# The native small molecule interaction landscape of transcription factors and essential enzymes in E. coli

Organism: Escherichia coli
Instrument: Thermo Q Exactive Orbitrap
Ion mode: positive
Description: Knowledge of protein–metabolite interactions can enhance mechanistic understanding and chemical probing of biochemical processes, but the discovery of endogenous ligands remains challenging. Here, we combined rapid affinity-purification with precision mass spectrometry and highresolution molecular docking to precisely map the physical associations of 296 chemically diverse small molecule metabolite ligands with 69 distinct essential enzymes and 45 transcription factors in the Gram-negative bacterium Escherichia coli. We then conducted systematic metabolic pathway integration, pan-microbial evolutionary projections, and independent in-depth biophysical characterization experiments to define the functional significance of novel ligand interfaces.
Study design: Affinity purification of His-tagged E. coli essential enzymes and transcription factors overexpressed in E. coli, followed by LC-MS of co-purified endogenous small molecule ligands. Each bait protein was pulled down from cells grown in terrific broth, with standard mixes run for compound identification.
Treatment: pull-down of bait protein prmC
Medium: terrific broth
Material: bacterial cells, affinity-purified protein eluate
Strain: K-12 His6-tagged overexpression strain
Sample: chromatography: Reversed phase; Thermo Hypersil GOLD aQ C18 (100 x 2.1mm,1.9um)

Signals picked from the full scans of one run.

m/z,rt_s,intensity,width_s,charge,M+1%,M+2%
265.130,197,1.3e5,15,-,-,-
118.156,204,2.0e5,56,-,-,-
183.185,206,1.3e5,22,-,-,-
136.112,207,4.9e5,111,-,-,-
118.089,208,2.2e5,15,-,-,-
326.053,208,1.1e5,88,-,-,-
164.127,213,2.4e5,331,-,-,-
265.133,213,1.6e5,15,-,-,-
150.127,216,3.0e5,74,-,-,-
265.248,221,1.6e8,414,1,15,-
709.150,221,1.4e5,263,-,-,-
118.156,225,2.4e5,32,-,-,-
235.334,225,1.2e5,14,-,-,-
118.089,227,1.9e5,12,-,-,-
170.177,227,1.7e5,31,-,-,-
199.216,229,4.6e5,42,1,15,-
235.331,234,1.0e5,14,-,-,-
265.361,240,1.4e5,14,-,-,-
203.243,242,1.2e5,13,-,-,-
118.088,243,2.1e5,19,-,-,-
118.156,261,2.4e5,11,-,-,-
403.176,263,3.0e5,111,1,19,-
178.158,267,2.3e5,19,-,-,-
118.088,268,2.0e5,10,-,-,-
469.147,276,1.5e5,130,-,-,-
265.131,276,1.3e5,15,-,-,-
164.143,280,1.4e5,29,-,-,-
265.136,280,1.2e5,18,-,-,-
369.313,284,1.8e5,8,-,-,-
203.243,286,1.4e5,5,-,-,-
118.157,288,2.5e5,19,-,-,-
235.140,293,1.5e5,18,-,-,-
265.134,293,1.4e5,25,-,-,-
265.362,294,1.6e5,52,-,-,-
118.158,305,2.4e5,11,-,-,-
235.336,305,1.3e5,42,-,-,-
265.365,305,1.1e5,22,-,-,-
397.136,308,1.0e5,32,-,-,-
118.156,312,2.5e5,23,-,-,-
268.256,312,2.1e5,288,-,-,-
118.157,316,2.7e5,8,-,-,-
300.264,316,1.6e5,8,-,-,-
183.149,316,1.0e5,14,-,-,-
118.089,317,2.1e5,10,-,-,-
118.088,324,2.7e5,48,-,-,-
186.221,324,9.8e4,13,-,-,-
116.143,327,5.3e6,11,1,8,-
279.264,331,1.8e5,13,-,-,-
383.329,332,1.7e5,9,-,-,-
118.156,336,3.0e5,8,-,-,-
403.176,336,2.8e5,45,-,-,-
150.127,338,2.3e5,52,-,-,-
146.153,338,1.2e5,10,-,-,-
265.131,341,1.5e5,57,-,-,-
128.953,345,9.9e5,42,-,-,-
180.096,345,5.2e5,53,1,8,-
286.060,345,3.1e5,37,-,-,-
297.211,346,7.2e5,141,-,-,-
246.068,346,2.9e5,50,-,-,-
234.917,346,1.0e5,36,-,-,-
124.109,347,3.5e5,48,-,-,-
363.183,347,2.9e5,55,-,-,-
178.158,349,3.3e5,18,1,12,-
235.140,350,1.8e5,31,-,-,-
469.147,350,1.3e5,36,-,-,-
274.909,350,1.1e5,22,-,-,-
235.336,350,1.1e5,14,-,-,-
186.109,351,2.3e5,46,-,-,-
480.298,354,1.2e5,31,-,-,-
265.362,357,1.4e5,14,-,-,-
298.215,357,1.0e5,27,-,-,-
118.157,359,3.4e5,23,-,-,-
118.087,360,2.1e5,17,-,-,-
287.232,360,1.1e5,9,-,-,-
118.089,363,3.5e5,5,-,-,-
265.365,368,1.3e5,34,-,-,-
265.135,370,1.4e5,36,-,-,-
118.089,371,3.2e5,9,-,-,-
516.315,371,1.1e5,10,-,-,-
397.345,374,1.7e5,9,-,-,-
235.335,375,2.4e5,25,-,-,-
238.245,375,1.4e5,27,-,-,-
209.201,379,1.0e5,36,-,-,-
118.087,383,2.6e5,10,-,-,-
118.155,393,2.9e5,22,-,-,-
425.376,393,1.7e5,15,-,-,-
218.189,394,1.1e5,28,-,-,-
118.088,395,4.0e5,31,-,-,-
235.143,395,2.3e5,35,-,-,-
369.150,396,2.3e5,77,-,-,-
265.362,399,1.4e5,75,-,-,-
367.148,400,5.4e5,64,-,-,-
364.148,400,3.1e5,65,-,-,-
192.174,400,1.5e5,20,-,-,-
321.183,401,1.8e6,90,-,-,-
118.157,401,4.5e5,35,-,-,-
353.207,401,1.9e5,15,-,-,-
180.096,401,1.8e5,37,-,-,-
128.953,403,1.3e5,53,-,-,-
235.145,403,1.2e5,7,-,-,-
366.149,404,2.3e5,59,-,-,-
425.376,406,3.1e6,5,1,22,-
441.371,406,6.7e5,5,-,-,-
534.354,406,2.5e5,9,-,-,-
550.268,406,1.6e5,5,-,-,-
445.125,406,9.8e4,32,-,-,-
141.107,409,2.2e5,86,-,-,-
235.335,410,2.1e5,10,-,-,-
186.110,411,1.3e5,40,-,-,-
123.091,411,1.3e5,23,-,-,-
578.380,412,4.3e5,7,1,29,-
116.143,414,2.7e6,46,1,12,-
317.210,414,1.2e5,22,-,-,-
118.156,415,4.5e5,10,-,-,-
365.147,415,4.0e5,51,-,-,-
622.406,416,2.8e5,6,-,-,-
118.088,417,5.2e5,16,-,-,-
401.109,417,1.3e5,14,-,-,-
666.432,420,2.0e5,5,-,-,-
403.109,420,1.3e5,48,-,-,-
1067.353,421,1.6e5,343,-,-,-
164.143,421,1.1e5,20,-,-,-
292.180,421,1.0e5,34,-,-,-
710.459,422,1.9e5,5,-,-,-
547.412,422,1.1e5,6,-,-,-
118.158,424,5.1e5,7,-,-,-
381.127,424,1.2e5,27,-,-,-
192.174,427,1.1e5,32,-,-,-
118.156,428,6.7e5,17,-,-,-
444.415,428,4.8e5,6,-,-,-
361.149,428,3.3e5,60,-,-,-
324.170,428,1.2e5,10,-,-,-
343.294,430,1.1e6,6,1,22,-
460.409,430,8.7e5,6,1,17,-
322.185,430,3.6e5,66,-,-,-
319.167,430,2.6e5,34,-,-,-
554.295,430,1.6e5,5,-,-,-
258.216,430,1.1e5,46,-,-,-
141.102,432,1.4e5,49,-,-,-
652.416,433,2.4e5,5,-,-,-
770.479,433,1.1e5,8,-,-,-
501.407,435,8.5e6,6,1,31,8
517.402,435,2.5e6,6,1,35,-
533.397,435,1.0e6,6,1,24,-
523.373,435,5.9e5,8,1,42,-
390.264,435,5.1e5,5,-,-,-
363.131,435,1.3e5,14,-,-,-
545.356,435,1.3e5,7,-,-,-
469.403,436,2.2e8,5,1,27,3
485.397,436,5.3e7,5,1,28,3
501.392,436,1.8e7,5,1,28,4
574.263,436,5.6e5,5,1,43,-
507.379,436,4.0e5,5,-,-,-
441.370,436,3.8e5,5,-,-,-
789.528,436,3.1e5,5,-,-,-
406.259,436,2.6e5,7,-,-,-
696.443,436,2.2e5,5,-,-,-
455.387,436,2.1e5,6,-,-,-
622.405,436,1.9e5,6,-,-,-
475.613,436,1.7e5,6,-,-,-
710.458,437,1.8e5,8,-,-,-
526.276,438,9.8e5,5,-,-,-
235.143,438,3.9e5,23,-,-,-
666.433,438,2.2e5,8,-,-,-
754.485,438,2.2e5,12,-,-,-
516.315,438,1.7e5,34,-,-,-
488.299,439,2.2e6,5,1,36,-
409.161,439,1.1e6,5,1,24,-
504.294,439,4.5e5,5,-,-,-
525.428,440,1.8e6,5,1,36,10
798.511,440,1.9e5,8,-,-,-
842.536,440,1.6e5,7,-,-,-
644.471,442,3.4e5,5,-,-,-
600.445,442,2.2e5,5,-,-,-
518.422,442,2.1e5,4,-,-,-
363.147,442,2.1e5,11,-,-,-
886.563,442,1.5e5,7,-,-,-
515.423,443,1.3e7,7,1,31,5
531.418,443,2.7e6,8,1,32,6
547.413,443,1.5e6,8,1,38,-
365.132,443,1.3e5,50,-,-,-
180.097,443,1.3e5,13,-,-,-
569.394,444,2.6e5,10,-,-,-
483.418,444,2.3e5,5,-,-,-
155.154,444,1.8e5,75,-,-,-
513.428,445,4.9e5,5,-,-,-
293.242,446,1.0e5,7,-,-,-
315.230,448,1.1e5,12,-,-,-
477.379,450,2.1e6,5,1,38,-
541.438,450,2.1e5,8,-,-,-
409.161,450,2.0e5,5,-,-,-
118.020,450,1.2e5,46,-,-,-
909.599,451,1.2e5,5,-,-,-
529.439,452,7.2e7,7,1,34,4
545.433,452,1.9e7,7,1,34,4
561.428,452,1.1e7,7,1,33,6
488.312,452,1.7e6,5,-,-,-
532.439,452,8.9e5,7,-,-,-
118.156,452,7.8e5,17,-,-,-
583.410,452,6.7e5,10,1,43,-
